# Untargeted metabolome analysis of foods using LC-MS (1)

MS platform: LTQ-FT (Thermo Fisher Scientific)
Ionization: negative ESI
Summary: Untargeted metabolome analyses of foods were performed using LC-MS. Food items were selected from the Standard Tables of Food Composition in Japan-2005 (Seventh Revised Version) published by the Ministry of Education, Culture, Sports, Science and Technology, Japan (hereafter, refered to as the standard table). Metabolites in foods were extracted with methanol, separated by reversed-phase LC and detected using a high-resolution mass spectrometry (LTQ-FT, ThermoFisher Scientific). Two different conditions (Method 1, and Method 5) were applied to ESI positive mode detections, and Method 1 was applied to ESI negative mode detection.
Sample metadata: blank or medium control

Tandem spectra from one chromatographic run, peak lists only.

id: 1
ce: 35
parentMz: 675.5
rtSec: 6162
mzs: [659.6,658.9,658.1,657.4,639.6,633.5,631.8,629.3,621.2,617.5,614.5,607.1,542.5,535.3,529.2,461.2,437.5,407.4,389.5,299.4,297.5,211.1]
intensities: [0.12,0.12,0.12,0.77,0.25,0.22,1.00,0.33,0.15,0.18,0.12,0.14,0.13,0.11,0.16,0.13,0.13,0.20,0.16,0.28,0.17,0.12]

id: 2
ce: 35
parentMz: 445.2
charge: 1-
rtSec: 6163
mzs: [429.1,427.3,409.3,408.5,407.5,401.5,391.4,390.3,388.4,387.4,385.4,383.4,381.0,355.5,353.2,331.3,327.2,316.4,277.4,261.2,257.1,243.1]
intensities: [0.20,0.94,0.55,0.27,0.26,1.00,0.17,0.27,0.68,0.82,0.42,0.21,0.36,0.22,0.30,0.17,0.19,0.17,0.35,0.16,0.19,0.20]

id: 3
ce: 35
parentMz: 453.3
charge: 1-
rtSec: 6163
mzs: [436.2,435.3,409.5,408.4,407.3]
intensities: [0.06,0.10,0.02,0.94,1.00]

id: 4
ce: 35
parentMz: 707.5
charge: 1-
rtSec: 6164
mzs: [693.5,691.7,691.0,682.5,675.8,674.4,673.3,665.5,655.5,653.5,648.6,635.8,597.6,587.2,521.5,425.6,387.4,378.7,327.3,301.2,300.4,299.4]
intensities: [0.05,0.14,0.27,0.03,0.05,0.03,0.13,0.17,0.20,0.13,0.04,0.06,0.03,0.06,0.03,0.03,1.00,0.03,0.03,0.06,0.50,0.94]

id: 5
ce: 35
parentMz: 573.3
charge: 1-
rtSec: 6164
mzs: [555.6,519.4]
intensities: [0.04,1.00]

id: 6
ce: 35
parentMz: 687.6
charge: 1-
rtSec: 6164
mzs: [669.6,641.8]
intensities: [0.04,1.00]

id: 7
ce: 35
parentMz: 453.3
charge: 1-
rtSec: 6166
mzs: [436.2,435.2,408.4,407.4,391.4]
intensities: [0.03,0.09,0.85,1.00,0.02]

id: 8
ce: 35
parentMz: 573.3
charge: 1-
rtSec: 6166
mzs: [555.4,519.5]
intensities: [0.04,1.00]

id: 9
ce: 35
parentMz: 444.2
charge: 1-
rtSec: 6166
mzs: [426.3,425.4,415.5,408.4,407.6,401.4,400.2,399.3,390.4,389.4,388.5,387.3,375.4,355.3,354.4,336.4,313.5,297.3,255.5,242.0,181.3,178.0]
intensities: [0.14,1.00,0.12,0.18,0.23,0.09,0.43,0.29,0.07,0.27,0.46,0.90,0.10,0.10,0.07,0.11,0.07,0.18,0.12,0.07,0.09,0.07]

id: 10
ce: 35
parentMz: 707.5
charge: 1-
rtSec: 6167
mzs: [691.7,690.7,679.6,673.0,666.2,665.2,663.2,656.0,655.3,654.6,649.5,646.8,637.7,635.5,611.7,559.7,538.5,453.6,387.4,339.1,300.3,299.4]
intensities: [0.10,0.11,0.04,0.02,0.07,0.15,0.03,0.03,0.17,0.04,0.10,0.06,0.03,0.03,0.03,0.02,0.05,0.03,1.00,0.03,0.16,0.37]

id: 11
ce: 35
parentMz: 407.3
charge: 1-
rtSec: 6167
mzs: [390.4,389.4]
intensities: [0.92,1.00]

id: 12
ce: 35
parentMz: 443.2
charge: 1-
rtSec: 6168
mzs: [425.4,424.5,414.6,407.4,399.4,398.5,389.4,387.5,383.5,382.6,381.4,375.4,357.5,354.5,353.4,339.4,337.3,293.0,285.3,237.2,217.1,143.2]
intensities: [0.67,0.52,0.12,0.91,0.24,0.27,0.32,0.59,0.13,0.10,0.36,0.17,0.10,0.11,1.00,0.12,0.13,0.24,0.09,0.10,0.16,0.10]

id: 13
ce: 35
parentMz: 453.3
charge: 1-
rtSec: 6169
mzs: [436.0,435.0,408.4,407.3,391.5]
intensities: [0.09,0.09,1.00,0.79,0.04]

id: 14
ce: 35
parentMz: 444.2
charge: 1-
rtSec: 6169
mzs: [429.4,426.4,425.6,416.5,408.3,407.2,400.3,399.5,398.2,397.0,391.1,389.5,388.5,387.5,383.5,382.2,381.3,376.3,356.4,354.2,291.3,241.3]
intensities: [0.34,0.59,0.64,0.38,0.66,0.68,0.20,0.61,0.32,0.21,0.26,0.82,0.68,1.00,0.46,0.45,0.49,0.25,0.20,0.20,0.19,0.29]

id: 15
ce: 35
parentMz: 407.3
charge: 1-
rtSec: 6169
mzs: [390.4,389.4]
intensities: [0.80,1.00]

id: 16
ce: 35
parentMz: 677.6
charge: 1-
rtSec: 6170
mzs: [659.7,659.0,643.1,641.5,633.6,624.6,621.6,619.5,616.6,615.8,609.1,605.4,593.3,573.7,535.5,529.5,453.4,391.6,349.5,340.5,329.1,286.8]
intensities: [1.00,0.69,0.21,0.17,0.54,0.08,0.12,0.17,0.13,0.62,0.08,0.11,0.09,0.08,0.07,0.08,0.09,0.12,0.07,0.10,0.14,0.10]

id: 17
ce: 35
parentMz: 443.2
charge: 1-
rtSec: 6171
mzs: [425.4,424.4,422.9,415.6,407.1,399.4,389.3,387.4,383.4,382.6,381.7,357.5,356.4,353.3,339.4,337.2,335.3,313.2,277.3,259.4,247.2,242.9]
intensities: [0.75,0.56,0.21,0.25,0.99,0.41,0.86,1.00,0.22,0.22,0.15,0.14,0.15,0.77,0.14,0.14,0.18,0.13,0.18,0.16,0.13,0.13]

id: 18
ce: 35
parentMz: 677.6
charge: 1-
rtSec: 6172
mzs: [659.8,659.2,641.8,633.7,632.7,623.2,621.4,619.8,615.7,614.5,613.1,597.6,579.4,564.8,527.4,521.4,435.4,421.6,417.4,368.9,269.2,223.3]
intensities: [1.00,0.50,0.40,0.41,0.20,0.14,0.16,0.23,0.91,0.17,0.19,0.26,0.27,0.11,0.10,0.13,0.14,0.10,0.19,0.10,0.10,0.14]

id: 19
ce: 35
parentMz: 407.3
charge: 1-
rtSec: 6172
mzs: [390.3,389.4]
intensities: [1.00,0.90]

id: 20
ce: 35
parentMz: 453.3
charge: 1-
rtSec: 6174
mzs: [435.2,407.4]
intensities: [0.05,1.00]

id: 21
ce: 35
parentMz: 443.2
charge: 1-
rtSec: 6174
mzs: [437.0,425.5,424.6,407.3,399.5,398.3,397.2,389.4,388.5,387.4,382.7,355.5,353.4,348.3,337.3,335.4,325.4,243.2,241.2,239.2,213.2,179.0]
intensities: [0.10,0.77,0.34,1.00,0.56,0.12,0.14,0.13,0.33,0.97,0.16,0.15,0.20,0.09,0.10,0.18,0.16,0.09,0.27,0.14,0.11,0.12]

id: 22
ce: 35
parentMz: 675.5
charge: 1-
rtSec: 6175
mzs: [659.7,658.6,647.6,641.5,633.5,631.8,627.6,623.3,616.9,615.8,609.6,607.5,605.1,603.4,591.8,587.7,572.7,521.3,505.4,435.5,269.3,259.3]
intensities: [1.00,0.20,0.10,0.29,0.73,0.10,0.07,0.05,0.15,0.46,0.06,0.05,0.15,0.12,0.07,0.06,0.04,0.05,0.05,0.05,0.11,0.11]

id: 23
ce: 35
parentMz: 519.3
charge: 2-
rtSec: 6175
mzs: [504.5,503.4,502.4,501.4,477.5,476.5,475.4,465.4,463.4,459.5,266.2,265.0]
intensities: [0.15,0.40,0.37,1.00,0.05,0.09,0.33,0.14,0.09,0.03,0.04,0.18]

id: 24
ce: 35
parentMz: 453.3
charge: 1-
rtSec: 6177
mzs: [435.1,407.4]
intensities: [0.04,1.00]

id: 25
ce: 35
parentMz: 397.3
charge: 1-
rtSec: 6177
mzs: [379.4,378.5,369.3,367.8,359.2,355.2,353.4,352.6,351.5,350.7,343.3,339.4,335.5,334.8,325.4,309.5,294.9,265.2,241.3,219.2,151.1]
intensities: [0.37,0.03,0.02,0.02,0.02,0.02,0.18,0.02,0.17,0.05,0.83,0.17,0.14,0.07,1.00,0.05,0.04,0.04,0.03,0.05,0.03]

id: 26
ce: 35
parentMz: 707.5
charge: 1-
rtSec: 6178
mzs: [692.3,689.7,688.9,673.7,671.2,663.3,660.7,653.3,649.7,648.7,646.0,644.8,609.2,603.5,591.0,575.5,565.3,551.5,485.9,453.2,341.5,299.2]
intensities: [0.09,0.64,0.63,0.15,0.19,0.15,0.06,0.28,0.06,0.06,0.10,0.27,0.05,0.05,0.07,0.06,0.08,0.06,0.05,0.06,0.06,1.00]

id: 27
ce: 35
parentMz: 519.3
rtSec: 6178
mzs: [504.4,503.4,502.5,501.5,476.5,475.4,465.4,463.4,265.1]
intensities: [0.11,0.49,0.32,1.00,0.14,0.35,0.17,0.07,0.17]

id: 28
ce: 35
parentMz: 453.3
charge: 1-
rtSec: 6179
mzs: [435.2,407.3]
intensities: [0.05,1.00]

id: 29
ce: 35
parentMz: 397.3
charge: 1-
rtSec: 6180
mzs: [379.2,370.3,361.3,359.4,355.5,353.2,351.4,343.4,339.3,337.2,335.3,334.2,326.1,325.4,309.2,297.4,285.2,277.4,245.5,211.0,209.2,185.2]
intensities: [0.39,0.03,0.07,0.07,0.10,0.21,0.25,1.00,0.18,0.06,0.36,0.03,0.03,0.93,0.02,0.04,0.03,0.05,0.03,0.04,0.03,0.02]

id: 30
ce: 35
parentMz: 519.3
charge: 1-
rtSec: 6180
mzs: [504.5,503.5,502.4,501.4,477.4,476.4,475.4,473.9,465.5,463.4,266.1,265.1]
intensities: [0.14,0.38,0.33,1.00,0.03,0.09,0.29,0.02,0.17,0.10,0.02,0.12]

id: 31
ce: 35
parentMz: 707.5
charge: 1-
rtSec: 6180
mzs: [692.6,689.8,689.0,671.2,663.7,662.8,661.6,653.5,649.4,647.6,646.0,645.0,633.7,627.1,591.7,529.6,492.0,483.1,355.5,299.3,297.3,271.4]
intensities: [0.07,1.00,0.49,0.60,0.69,0.14,0.21,0.29,0.12,0.19,0.17,0.53,0.07,0.09,0.08,0.07,0.16,0.07,0.07,0.99,0.08,0.07]

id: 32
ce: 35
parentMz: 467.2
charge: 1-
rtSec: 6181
mzs: [451.5,450.4,449.4,448.5,405.5]
intensities: [0.06,0.29,1.00,0.08,0.02]

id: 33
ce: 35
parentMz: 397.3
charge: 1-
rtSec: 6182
mzs: [379.4,378.3,377.4,361.5,359.0,354.2,353.4,352.7,351.4,343.9,343.3,339.4,337.3,335.3,325.4,313.4,301.0,290.9,267.2,232.0,230.8,129.1]
intensities: [0.40,0.03,0.07,0.08,0.03,0.06,0.13,0.11,0.08,0.05,1.00,0.27,0.03,0.42,0.88,0.11,0.04,0.07,0.09,0.03,0.03,0.04]

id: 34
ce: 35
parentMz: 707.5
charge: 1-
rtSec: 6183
mzs: [689.8,689.0,671.2,663.7,661.8,661.2,654.0,653.3,648.9,647.6,645.8,644.7,629.4,606.7,604.8,591.5,465.5,412.5,358.1,353.2,299.4,281.3]
intensities: [0.92,0.81,0.14,0.30,0.12,0.14,0.10,0.68,0.12,0.25,0.29,0.45,0.08,0.09,0.09,0.07,0.17,0.08,0.10,0.07,1.00,0.08]

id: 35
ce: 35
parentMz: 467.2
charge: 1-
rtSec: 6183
mzs: [451.3,450.3,449.3,448.7,423.2,405.5]
intensities: [0.04,0.39,1.00,0.09,0.03,0.04]

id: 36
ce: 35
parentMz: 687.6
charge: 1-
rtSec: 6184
mzs: [671.7,670.5,650.7,645.7,642.6,576.8,311.3]
intensities: [0.02,0.03,0.03,0.02,1.00,0.02,0.03]

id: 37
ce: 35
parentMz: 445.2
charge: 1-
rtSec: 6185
mzs: [439.3,427.3,426.6,409.5,408.3,407.6,401.2,398.2,390.6,389.6,388.3,387.4,385.3,381.1,371.4,355.4,353.4,341.6,337.3,297.4,228.4,213.3]
intensities: [0.19,0.93,0.50,0.14,0.41,0.40,1.00,0.14,0.16,0.28,0.33,0.20,0.19,0.34,0.30,0.16,0.47,0.14,0.21,0.22,0.16,0.18]

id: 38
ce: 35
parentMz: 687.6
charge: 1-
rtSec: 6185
mzs: [668.8,651.6,641.8]
intensities: [0.02,0.02,1.00]

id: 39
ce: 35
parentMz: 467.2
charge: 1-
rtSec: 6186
mzs: [451.3,450.3,449.4,448.5,405.5]
intensities: [0.04,0.24,1.00,0.07,0.03]

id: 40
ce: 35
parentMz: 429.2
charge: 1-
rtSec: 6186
mzs: [414.3,413.6,411.6,410.8,409.0,399.4,392.9,387.3,386.2,385.3,372.3,369.2,367.4,343.3,341.4,339.4,325.2,321.3,285.2,263.1,215.0,178.8]
intensities: [0.20,0.22,0.38,0.37,0.11,0.11,0.08,0.11,0.11,0.23,0.09,0.09,0.13,0.13,1.00,0.50,0.11,0.09,0.09,0.16,0.09,0.21]

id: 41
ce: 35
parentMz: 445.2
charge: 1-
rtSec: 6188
mzs: [427.4,426.4,416.3,409.5,408.6,407.5,401.4,400.2,399.4,390.2,388.4,387.0,383.4,382.5,362.4,357.5,353.3,341.4,311.2,287.4,260.9,207.1]
intensities: [0.83,0.36,0.22,0.37,0.58,0.58,1.00,0.35,0.33,0.19,0.60,0.35,0.17,0.17,0.15,0.17,0.40,0.18,0.23,0.23,0.29,0.18]

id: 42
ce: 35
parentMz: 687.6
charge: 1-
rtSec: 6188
mzs: [643.6,641.8,627.4]
intensities: [0.03,1.00,0.02]

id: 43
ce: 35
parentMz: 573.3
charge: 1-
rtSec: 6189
mzs: [555.5,537.4,526.9,519.4]
intensities: [0.07,0.02,0.05,1.00]

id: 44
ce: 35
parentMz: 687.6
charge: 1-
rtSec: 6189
mzs: [670.6,652.1,650.1,642.7,641.7,527.4,311.3]
intensities: [0.05,0.05,0.02,1.00,0.38,0.02,0.02]

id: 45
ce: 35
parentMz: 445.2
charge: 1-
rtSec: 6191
mzs: [438.3,427.2,426.3,409.4,408.3,407.4,401.2,400.0,399.3,389.3,388.4,387.4,383.3,381.1,374.7,373.3,357.3,355.5,335.3,273.2,269.4,233.5]
intensities: [0.13,0.71,0.15,1.00,0.33,0.78,0.67,0.13,0.43,0.26,0.60,0.48,0.14,0.42,0.14,0.40,0.15,0.14,0.15,0.13,0.18,0.16]

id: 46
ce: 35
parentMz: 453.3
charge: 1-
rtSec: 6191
mzs: [436.2,435.3,408.4,407.4]
intensities: [0.06,0.09,0.93,1.00]

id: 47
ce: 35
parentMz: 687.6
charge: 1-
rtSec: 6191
mzs: [669.7,641.7]
intensities: [0.05,1.00]

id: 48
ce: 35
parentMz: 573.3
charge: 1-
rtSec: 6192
mzs: [555.6,519.4]
intensities: [0.03,1.00]

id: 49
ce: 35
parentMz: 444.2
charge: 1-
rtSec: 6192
mzs: [429.6,425.5,408.5,407.4,400.4,399.4,390.3,389.4,388.3,387.4,383.3,381.6,371.3,356.4,354.3,353.6,337.2,314.2,296.7,294.2,267.3,243.2]
intensities: [0.11,1.00,0.12,0.41,0.15,0.17,0.15,0.29,0.30,0.55,0.18,0.11,0.10,0.23,0.27,0.51,0.09,0.15,0.18,0.10,0.11,0.12]

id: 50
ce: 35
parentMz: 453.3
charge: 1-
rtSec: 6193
mzs: [436.1,435.2,408.4,407.3]
intensities: [0.06,0.10,0.97,1.00]

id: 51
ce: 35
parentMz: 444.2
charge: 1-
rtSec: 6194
mzs: [439.3,427.5,426.4,425.3,408.4,407.6,399.2,397.6,389.4,388.6,387.5,386.5,383.4,375.3,358.6,354.3,336.4,296.4,255.5,233.0,170.3,169.1]
intensities: [0.12,0.20,0.51,0.66,0.31,0.78,0.46,0.30,0.27,0.33,1.00,0.17,0.16,0.20,0.13,0.57,0.14,0.19,0.12,0.22,0.14,0.14]

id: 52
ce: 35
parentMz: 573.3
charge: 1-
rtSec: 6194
mzs: [555.5,519.4]
intensities: [0.03,1.00]

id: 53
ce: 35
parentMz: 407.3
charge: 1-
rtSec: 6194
mzs: [390.3,389.4]
intensities: [1.00,0.92]

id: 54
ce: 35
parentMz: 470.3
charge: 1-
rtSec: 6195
mzs: [455.3,453.4,452.4,451.4,450.4,426.2,425.5,424.5,423.5,412.0,411.2,410.1,408.7,407.5,395.5,383.5,381.6,367.4,364.5,356.9,353.4,298.2]
intensities: [0.08,0.26,0.54,1.00,0.08,0.54,0.22,0.07,0.06,0.04,0.09,0.06,0.05,0.14,0.07,0.05,0.04,0.04,0.04,0.05,0.05,0.04]

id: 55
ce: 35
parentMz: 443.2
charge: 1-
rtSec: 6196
mzs: [425.3,424.4,415.4,407.4,399.3,397.4,389.3,387.4,381.6,380.2,370.0,355.0,353.3,351.2,339.2,337.3,335.3,284.1,277.6,241.0,237.5,167.2]
intensities: [0.80,0.45,0.18,1.00,0.38,0.26,0.19,0.78,0.12,0.12,0.08,0.22,0.62,0.18,0.10,0.08,0.23,0.08,0.08,0.10,0.08,0.09]

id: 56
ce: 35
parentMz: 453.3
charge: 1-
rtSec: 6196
mzs: [436.0,435.1,408.4,407.4]
intensities: [0.06,0.08,0.76,1.00]

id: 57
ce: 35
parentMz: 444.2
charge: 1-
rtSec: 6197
mzs: [439.5,427.4,426.4,425.3,415.4,408.4,407.3,400.3,399.3,389.5,388.5,387.5,385.3,381.6,358.5,357.5,354.6,313.2,309.0,301.6,218.9,181.1]
intensities: [0.08,0.21,0.24,0.43,0.08,0.08,0.19,0.19,0.35,0.18,0.27,1.00,0.14,0.10,0.17,0.09,0.11,0.27,0.08,0.17,0.09,0.10]

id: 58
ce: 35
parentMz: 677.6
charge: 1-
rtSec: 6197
mzs: [660.6,659.6,641.7,639.2,633.6,631.8,623.4,619.4,618.1,616.5,615.8,607.5,597.8,589.4,478.1,435.6,403.4,389.5,383.3,381.6,313.3,257.1]
intensities: [0.11,1.00,0.06,0.09,0.32,0.09,0.15,0.18,0.27,0.09,0.50,0.05,0.05,0.12,0.09,0.11,0.06,0.11,0.07,0.09,0.07,0.08]

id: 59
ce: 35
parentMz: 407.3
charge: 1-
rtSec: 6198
mzs: [390.4,389.4]
intensities: [0.81,1.00]

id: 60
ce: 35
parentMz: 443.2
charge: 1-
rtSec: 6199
mzs: [425.4,424.5,413.5,407.2,400.4,399.2,389.5,388.7,387.4,383.1,382.5,381.8,355.1,353.8,353.2,331.2,329.6,325.5,314.6,293.0,271.3,269.2]
intensities: [0.47,0.19,0.19,1.00,0.09,0.21,0.16,0.21,0.48,0.09,0.23,0.08,0.16,0.08,0.60,0.20,0.08,0.12,0.08,0.18,0.12,0.09]

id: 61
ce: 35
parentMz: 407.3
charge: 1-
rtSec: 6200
mzs: [390.3,389.4]
intensities: [0.81,1.00]

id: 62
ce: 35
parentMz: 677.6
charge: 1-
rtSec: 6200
mzs: [661.7,659.6,658.5,641.5,639.6,634.2,633.4,632.6,631.5,619.4,618.0,615.8,601.9,592.9,591.8,560.1,446.4,439.7,323.5,291.3,269.3,229.0]
intensities: [0.12,1.00,0.12,0.12,0.06,0.08,0.18,0.09,0.30,0.08,0.08,0.51,0.28,0.14,0.16,0.06,0.05,0.13,0.08,0.06,0.13,0.06]

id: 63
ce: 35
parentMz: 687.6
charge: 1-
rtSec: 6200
mzs: [673.2,644.7,643.8,642.7,641.9,630.4,609.1]
intensities: [0.03,0.04,0.08,1.00,0.34,0.03,0.04]
